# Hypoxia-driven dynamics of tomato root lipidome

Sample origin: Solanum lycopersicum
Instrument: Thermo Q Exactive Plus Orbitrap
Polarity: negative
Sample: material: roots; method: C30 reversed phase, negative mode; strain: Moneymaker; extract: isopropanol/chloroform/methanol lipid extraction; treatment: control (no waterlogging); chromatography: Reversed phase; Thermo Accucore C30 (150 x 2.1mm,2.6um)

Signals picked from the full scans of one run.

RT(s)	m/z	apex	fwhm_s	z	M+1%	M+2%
1025	112.980	1.9e5	16	-	-	-
1025	714.507	1.4e5	10	1	46	15
1027	113.023	2.1e5	5	-	-	-
1028	158.982	6.7e4	4	-	-	-
1028	922.639	6.0e4	7	1	44	-
1029	112.980	1.9e5	9	-	-	-
1029	158.990	1.2e5	13	-	-	-
1030	841.579	2.7e5	13	-	-	-
1030	113.925	4.0e5	6	-	-	-
1030	113.023	2.1e5	10	-	-	-
1031	133.922	3.3e5	12	-	-	-
1032	112.944	1.2e5	5	-	-	-
1033	113.925	4.2e5	5	-	-	-
1034	100.924	2.1e5	32	-	-	-
1034	131.914	1.7e5	25	-	-	-
1035	303.898	1.0e5	14	1	29	-
1035	134.921	9.9e4	17	-	-	-
1035	158.968	6.7e4	25	-	-	-
1035	115.879	6.0e4	11	-	-	-
1036	133.922	3.7e5	7	-	-	-
1036	117.918	2.9e5	43	-	-	-
1036	130.928	1.8e5	56	-	-	-
1036	218.877	1.7e5	67	-	-	-
1036	199.850	8.2e4	17	-	-	-
1036	115.915	6.8e4	13	-	-	-
1036	102.930	6.2e4	28	-	-	-
1036	144.916	6.0e4	11	-	-	-
1036	160.934	9.4e4	16	-	-	-
1037	338.857	6.0e4	14	-	-	-
1037	127.039	6.0e4	8	-	-	-
1038	159.893	7.7e4	22	-	-	-
1039	461.400	3.3e5	10	1	40	10
1039	575.393	9.9e4	8	1	40	-
1039	160.892	7.1e4	11	-	-	-
1039	257.908	6.9e4	49	-	-	-
1039	115.915	6.1e4	7	-	-	-
1040	112.945	1.6e5	10	-	-	-
1041	828.576	2.4e5	12	1	52	-
1042	744.555	1.4e5	11	1	49	-
1044	842.587	9.3e4	24	1	47	16
1045	112.980	1.8e5	20	-	-	-
1045	127.039	6.1e4	22	-	-	-
1045	113.023	2.0e5	5	-	-	-
1046	158.990	1.1e5	22	-	-	-
1046	145.086	8.1e4	470	-	-	-
1047	515.447	1.1e5	9	1	38	-
1048	113.023	1.9e5	2	-	-	-
1048	112.981	1.7e5	10	-	-	-
1050	149.936	3.3e5	39	-	-	-
1050	248.960	3.1e5	14	-	-	-
1050	342.855	1.1e5	18	-	-	-
1050	146.922	1.0e5	14	-	-	-
1050	294.950	9.0e4	18	-	-	-
1050	197.962	8.3e4	68	-	-	-
1051	134.893	4.2e5	7	-	-	-
1051	100.924	1.6e5	8	-	-	-
1052	846.623	7.9e4	9	1	39	-
1052	113.023	1.9e5	4	-	-	-
1052	112.980	1.9e5	12	-	-	-
1052	844.652	1.0e5	11	-	-	-
1054	112.945	1.6e5	5	-	-	-
1056	113.024	1.5e5	5	-	-	-
1056	227.981	7.4e4	29	1	24	-
1056	113.925	3.5e5	5	-	-	-
1056	100.924	1.9e5	15	-	-	-
1059	130.928	1.5e5	10	-	-	-
1059	875.666	9.4e4	16	-	-	-
1060	811.519	1.9e5	8	1	60	21
1061	113.023	1.8e5	3	-	-	-
1062	112.980	1.8e5	14	-	-	-
1062	874.663	1.7e5	14	-	-	-
1063	274.896	7.6e4	29	-	-	-
1063	271.016	1.3e5	50	-	-	-
1064	201.858	9.9e4	27	-	-	-
1065	256.906	1.1e5	26	-	-	-
1065	649.520	1.1e5	8	1	45	-
1065	782.571	2.0e5	9	1	51	-
1065	259.901	1.9e5	32	1	8	-
1065	112.946	1.6e5	8	-	-	-
1065	280.898	7.6e4	33	-	-	-
1066	112.981	1.5e5	4	-	-	-
1068	136.890	2.0e5	27	-	-	-
1068	113.022	1.7e5	3	-	-	-
1068	112.944	1.4e5	6	-	-	-
1068	135.894	8.0e4	19	-	-	-
1070	112.980	2.0e5	16	-	-	-
1070	946.691	1.2e5	9	1	64	-
1070	529.462	1.1e5	11	-	-	-
1070	146.922	6.6e4	11	-	-	-
1072	113.023	2.3e5	6	-	-	-
1072	159.040	6.1e4	10	-	-	-
1072	113.925	3.7e5	19	-	-	-
1072	100.924	1.9e5	8	-	-	-
1072	843.640	1.8e5	10	1	38	13
1072	158.968	6.6e4	9	-	-	-
1073	134.921	9.1e4	47	-	-	-
1074	117.918	2.4e5	25	-	-	-
1074	112.945	1.6e5	5	-	-	-
1074	796.586	7.4e4	8	1	61	-
1074	127.039	6.1e4	4	-	-	-
1074	842.636	3.9e5	9	-	-	-
1075	149.936	3.2e5	22	-	-	-
1075	100.924	1.9e5	6	-	-	-
1075	112.946	1.4e5	2	-	-	-
1076	134.894	3.7e5	3	-	-	-
1076	158.968	6.1e4	10	-	-	-
1077	112.980	1.9e5	14	-	-	-
1078	113.024	1.8e5	2	-	-	-
1078	158.990	1.2e5	20	-	-	-
1079	112.945	1.7e5	9	-	-	-
1080	113.022	1.8e5	3	-	-	-
1081	149.936	3.4e5	21	-	-	-
1081	146.922	8.2e4	10	-	-	-
1081	127.039	6.3e4	5	-	-	-
1083	112.980	1.6e5	11	-	-	-
1083	736.571	8.7e4	7	1	44	-
1083	782.561	7.9e4	9	1	56	-
1083	239.059	7.0e4	12	-	-	-
1084	668.584	9.8e4	9	-	-	-
1086	113.023	1.9e5	10	-	-	-
1086	160.892	6.6e4	29	-	-	-
1086	113.925	3.8e5	7	-	-	-
1087	112.946	1.3e5	4	-	-	-
1087	100.924	2.0e5	11	-	-	-
1088	130.928	1.8e5	29	-	-	-
1089	134.893	4.4e5	6	-	-	-
1089	112.980	1.8e5	12	-	-	-
1089	115.915	6.5e4	8	-	-	-
1090	142.928	4.4e5	16	-	-	-
1090	158.990	9.7e4	9	-	-	-
1092	134.893	4.3e5	6	-	-	-
1092	113.925	4.2e5	6	-	-	-
1092	118.923	3.9e5	10	-	-	-
1092	112.946	1.5e5	4	-	-	-
1092	874.663	1.4e5	12	1	53	17
1093	134.921	1.1e5	10	-	-	-
1093	113.024	1.0e5	4	-	-	-
1094	112.981	1.7e5	12	-	-	-
1094	112.981	1.4e5	2	-	-	-
1094	158.990	7.9e4	5	-	-	-
1095	113.925	4.4e5	6	-	-	-
1095	142.928	4.3e5	6	-	-	-
1095	101.932	2.7e5	61	-	-	-
1095	115.915	6.7e4	17	-	-	-
1095	134.920	9.3e4	4	-	-	-
1096	854.592	2.2e5	11	-	-	-
1096	160.892	8.1e4	29	-	-	-
1098	113.023	2.0e5	3	-	-	-
1098	134.921	1.1e5	40	-	-	-
1098	855.595	1.1e5	13	-	-	-
1099	812.572	2.9e5	12	-	-	-
1099	885.642	1.2e5	11	-	-	-
1099	768.588	7.2e4	7	-	-	-
1100	529.463	6.2e4	15	1	46	-
1100	112.945	1.4e5	8	-	-	-
1101	884.639	2.1e5	11	-	-	-
1101	698.594	4.8e5	10	1	51	14
1101	149.936	3.5e5	4	1	4	-
1101	813.574	1.8e5	11	1	32	-
1101	112.981	1.4e5	14	-	-	-
1102	652.587	6.1e4	8	1	42	-
1103	117.918	2.7e5	39	-	-	-
1104	142.928	4.1e5	24	-	-	-
1104	158.990	1.0e5	6	-	-	-
1104	201.858	7.2e4	9	-	-	-
1104	113.024	9.4e4	4	-	-	-
1105	113.925	4.3e5	11	-	-	-
1105	133.922	3.7e5	40	-	-	-
1105	259.901	1.5e5	49	-	-	-
1106	134.893	4.2e5	9	-	-	-
1106	112.980	1.9e5	13	-	-	-
1106	101.932	2.5e5	14	-	-	-
1106	115.915	6.9e4	22	-	-	-
1106	127.039	6.3e4	13	-	-	-
1109	100.924	1.8e5	12	-	-	-
1110	113.023	2.1e5	11	-	-	-
1110	112.944	1.1e5	3	-	-	-
1110	115.960	6.2e4	19	-	-	-
1110	159.040	6.1e4	11	-	-	-
1111	112.980	1.8e5	6	-	-	-
1111	113.024	1.0e5	2	-	-	-
1112	158.981	6.0e4	27	-	-	-
1113	134.894	2.4e5	3	-	-	-
1113	158.990	1.1e5	9	-	-	-
1114	112.980	1.9e5	9	-	-	-
1115	127.039	6.1e4	8	-	-	-
1115	872.639	2.2e5	10	1	56	19
1115	158.990	1.1e5	10	-	-	-
1116	134.894	2.4e5	3	-	-	-
1117	112.946	1.6e5	6	-	-	-
1118	112.989	1.5e5	5	-	-	-
1118	856.652	6.3e4	10	1	61	-
1119	113.023	2.2e5	4	-	-	-
1121	113.925	4.0e5	15	-	-	-
1121	117.918	2.5e5	9	-	-	-
1121	112.980	1.9e5	15	-	-	-
1121	160.891	7.3e4	7	-	-	-
1121	158.968	7.0e4	24	-	-	-
1121	157.049	7.0e4	393	-	-	-
1121	158.909	6.4e4	25	-	-	-
